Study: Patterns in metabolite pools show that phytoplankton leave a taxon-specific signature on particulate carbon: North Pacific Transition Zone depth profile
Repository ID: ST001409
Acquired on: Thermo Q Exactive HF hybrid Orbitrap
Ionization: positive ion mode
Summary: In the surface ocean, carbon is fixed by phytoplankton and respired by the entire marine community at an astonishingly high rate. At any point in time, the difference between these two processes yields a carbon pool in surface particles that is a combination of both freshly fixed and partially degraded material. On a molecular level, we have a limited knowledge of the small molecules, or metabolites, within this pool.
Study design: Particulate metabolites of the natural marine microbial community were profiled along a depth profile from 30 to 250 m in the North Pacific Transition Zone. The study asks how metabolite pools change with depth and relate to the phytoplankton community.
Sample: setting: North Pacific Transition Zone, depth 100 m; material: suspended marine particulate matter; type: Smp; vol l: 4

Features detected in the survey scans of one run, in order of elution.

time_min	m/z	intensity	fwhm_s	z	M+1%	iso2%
12.58	91.030	3.1e4	96	-	-	-
12.61	308.001	6.8e4	38	-	-	-
12.61	156.991	2.9e4	27	-	-	-
12.63	206.055	2.5e4	9	-	-	-
12.63	177.113	2.5e4	23	-	-	-
12.63	146.092	2.5e4	30	-	-	-
12.65	162.076	1.5e5	8	-	-	-
12.65	144.066	5.1e4	8	-	-	-
12.65	233.872	4.4e4	36	-	-	-
12.65	343.978	3.9e4	39	-	-	-
12.66	98.061	4.0e4	93	-	-	-
12.66	397.019	3.2e4	39	-	-	-
12.68	169.122	2.3e4	24	-	-	-
12.69	190.082	4.2e4	9	-	-	-
12.69	146.081	2.7e4	60	-	-	-
12.69	153.139	2.6e4	9	-	-	-
12.71	196.976	3.4e4	38	-	-	-
12.71	209.987	2.9e4	26	-	-	-
12.71	211.984	2.7e4	20	-	-	-
12.72	214.943	7.4e4	37	-	-	-
12.72	231.875	4.8e4	32	-	-	-
12.72	337.983	3.2e4	49	-	-	-
12.72	247.129	3.1e4	12	-	-	-
12.72	446.168	2.3e4	32	-	-	-
12.74	124.897	5.6e4	48	-	-	-
12.74	339.621	3.6e4	48	-	-	-
12.74	254.045	2.7e4	8	-	-	-
12.75	178.009	1.4e5	8	-	-	-
12.75	146.129	7.7e4	23	-	-	-
12.75	199.991	5.0e4	8	-	-	-
12.75	389.096	4.7e4	8	-	-	-
12.75	88.040	4.1e4	10	-	-	-
12.80	213.908	2.4e4	23	-	-	-
12.82	150.027	2.7e4	6	-	-	-
12.82	123.117	2.5e4	33	-	-	-
12.83	96.922	3.8e4	52	-	-	-
12.85	138.907	4.0e4	39	-	-	-
12.86	409.950	3.5e4	47	-	-	-
12.88	189.087	2.9e4	6	-	-	-
12.90	82.945	1.3e5	77	-	-	-
12.90	407.953	3.7e4	50	-	-	-
12.90	256.059	3.1e4	34	-	-	-
12.90	238.854	2.9e4	35	-	-	-
12.90	140.904	2.8e4	36	-	-	-
12.91	167.154	4.0e4	85	-	-	-
12.91	293.039	2.7e4	43	-	-	-
12.91	149.071	2.3e4	19	-	-	-
12.93	354.059	3.3e4	9	-	-	-
12.93	180.102	3.2e4	237	-	-	-
12.93	194.093	2.4e4	14	-	-	-
12.94	503.124	5.4e4	48	-	-	-
12.94	587.249	5.1e4	30	2	62	-
12.94	218.037	2.9e4	21	-	-	-
12.96	351.991	6.8e4	48	-	-	-
12.96	221.922	4.7e4	37	-	-	-
12.96	164.082	4.6e4	177	-	-	-
12.96	196.865	3.2e4	32	-	-	-
12.96	139.098	3.1e4	75	-	-	-
12.98	444.271	7.5e4	81	-	-	-
12.98	202.922	6.8e4	36	-	-	-
12.98	187.144	5.5e4	47	-	-	-
12.98	84.045	3.9e4	30	-	-	-
12.98	96.958	2.9e4	35	-	-	-
12.98	182.093	2.5e4	28	-	-	-
12.99	104.107	1.0e5	22	-	-	-
12.99	182.060	2.8e4	23	-	-	-
12.99	191.128	2.7e4	32	-	-	-
12.99	107.050	2.4e4	40	-	-	-
12.99	173.128	2.4e4	8	-	-	-
13.02	105.045	2.7e4	43	-	-	-
13.02	116.082	2.4e4	35	-	-	-
13.04	183.102	3.0e4	59	-	-	-
13.05	294.033	1.1e5	77	-	-	-
13.05	121.975	4.3e4	52	-	-	-
13.05	268.893	2.8e4	10	-	-	-
13.05	251.901	2.5e4	8	-	-	-
13.05	194.129	2.3e4	13	-	-	-
13.07	198.992	2.3e4	10	-	-	-
13.10	309.997	2.3e4	35	-	-	-
13.11	220.888	4.3e4	36	-	-	-
13.11	212.986	3.2e4	38	-	-	-
13.11	505.120	2.5e4	21	-	-	-
13.11	181.026	2.4e4	20	-	-	-
13.13	349.994	1.1e5	51	-	-	-
13.13	177.010	3.4e4	21	-	-	-
13.13	269.125	3.2e4	62	-	-	-
13.13	234.969	3.1e4	51	-	-	-
13.13	198.862	2.8e4	35	-	-	-
13.13	243.149	2.4e4	57	-	-	-
13.16	241.004	2.3e4	45	-	-	-
13.18	285.030	5.1e4	75	-	-	-
13.18	313.044	3.9e4	91	-	-	-
13.18	231.124	2.5e4	61	-	-	-
13.19	373.093	1.2e5	99	-	-	-
13.19	153.139	2.4e4	30	-	-	-
13.19	204.979	2.4e4	7	-	-	-
13.21	102.034	2.8e4	8	-	-	-
13.21	274.274	2.7e4	75	-	-	-
13.21	195.113	2.3e4	39	-	-	-
13.22	224.982	5.0e4	10	-	-	-
13.22	430.052	3.7e4	6	-	-	-
13.22	194.129	2.3e4	6	-	-	-
13.24	378.111	1.2e5	8	-	-	-
13.24	346.066	7.5e4	6	-	-	-
13.24	311.057	7.4e4	6	-	-	-
13.24	202.033	6.9e4	9	-	-	-
13.24	265.041	6.7e4	10	-	-	-
13.24	259.991	6.5e4	10	-	-	-
13.24	246.963	5.5e4	10	-	-	-
13.24	333.039	4.7e4	6	-	-	-
13.24	264.007	4.6e4	10	-	-	-
13.24	305.039	4.0e4	6	-	-	-
13.24	281.973	3.7e4	11	-	-	-
13.24	372.094	3.4e4	7	-	-	-
13.24	300.192	3.4e4	85	-	-	-
13.24	280.017	2.9e4	8	-	-	-
13.24	162.998	2.5e4	5	-	-	-
13.24	301.017	2.4e4	7	-	-	-
13.25	390.030	3.8e4	7	-	-	-
13.25	263.085	3.8e4	6	-	-	-
13.25	324.085	3.0e4	5	-	-	-
13.25	362.998	2.9e4	5	-	-	-
13.27	224.014	4.4e4	9	-	-	-
13.27	458.051	3.4e4	6	-	-	-
13.27	394.076	3.3e4	7	-	-	-
13.27	184.980	3.3e4	6	-	-	-
13.27	99.092	3.2e4	214	-	-	-
13.27	222.059	2.8e4	7	-	-	-
13.27	336.180	2.5e4	14	-	-	-
13.27	368.048	2.4e4	6	-	-	-
13.28	64.065	3.8e4	102	-	-	-
13.33	116.119	1.5e5	38	-	-	-
13.33	139.098	2.4e4	14	-	-	-
13.35	142.948	4.5e4	114	-	-	-
13.36	288.290	2.4e4	75	-	-	-
13.36	177.113	2.4e4	20	-	-	-
13.38	84.045	4.1e4	9	-	-	-
13.42	232.968	2.5e4	6	-	-	-
13.44	195.013	1.3e5	9	-	-	-
13.44	127.025	1.0e5	9	-	-	-
13.44	450.064	2.5e4	6	-	-	-
13.45	428.082	7.7e4	9	-	-	-
13.45	293.031	5.4e4	10	-	-	-
13.45	190.057	4.5e4	10	-	-	-
13.45	258.021	3.3e4	6	-	-	-
13.45	175.026	2.4e4	6	-	-	-
13.47	238.976	1.2e5	8	-	-	-
13.47	273.986	2.9e4	8	-	-	-
13.47	406.100	2.7e4	6	-	-	-
13.47	215.988	2.3e4	6	-	-	-
13.48	172.024	3.2e4	9	-	-	-
13.48	150.091	2.4e4	41	-	-	-
13.48	205.109	2.4e4	6	-	-	-
13.50	562.193	4.1e4	41	-	-	-
13.52	102.034	2.4e4	30	-	-	-
13.53	540.211	1.1e5	46	-	-	-
13.53	309.997	2.6e4	53	-	-	-
13.53	192.138	2.5e4	40	-	-	-
13.55	308.001	7.3e4	70	-	-	-
13.55	115.123	5.2e4	32	-	-	-
13.55	183.102	2.4e4	40	-	-	-
13.56	63.058	5.2e4	100	-	-	-
13.56	216.940	2.7e4	36	-	-	-
13.56	171.102	2.5e4	19	-	-	-
13.56	192.113	2.4e4	31	-	-	-
13.59	84.045	3.6e4	4	-	-	-
13.61	130.098	3.8e4	44	-	-	-
13.62	557.237	3.1e4	53	-	-	-
13.64	204.124	2.5e4	12	-	-	-
13.67	159.044	4.8e4	70	-	-	-
13.67	197.958	2.9e4	34	-	-	-
13.69	357.098	1.1e5	102	-	-	-
13.69	186.160	5.9e4	57	-	-	-
13.69	182.060	3.6e4	71	-	-	-
13.69	541.214	2.7e4	63	-	-	-
13.69	101.060	2.4e4	13	-	-	-
13.70	167.007	3.9e4	83	-	-	-
13.70	113.060	2.5e4	57	-	-	-
13.72	238.854	3.1e4	60	-	-	-
13.72	275.143	2.5e4	59	-	-	-
13.73	128.107	3.1e4	142	-	-	-
13.73	227.526	2.3e4	33	-	-	-
13.75	120.941	3.4e4	69	-	-	-
13.75	265.104	2.5e4	75	-	-	-
13.79	213.094	7.3e4	4	-	-	-
13.79	155.950	3.8e4	72	-	-	-
13.79	416.987	3.0e4	82	-	-	-
13.81	88.087	2.3e4	34	-	-	-
13.82	126.091	2.8e4	130	-	-	-
13.82	228.232	2.7e4	7	-	-	-
13.84	205.109	2.3e4	57	-	-	-
13.89	186.953	2.9e4	55	-	-	-
13.90	196.977	4.0e4	69	-	-	-
13.90	124.112	2.5e4	48	-	-	-
13.90	101.060	2.5e4	28	-	-	-
13.92	135.077	3.5e4	208	-	-	-
13.93	200.975	3.1e4	8	-	-	-
13.95	150.113	2.4e4	51	-	-	-
13.96	178.993	5.9e4	9	-	-	-
13.96	167.082	3.9e4	86	-	-	-
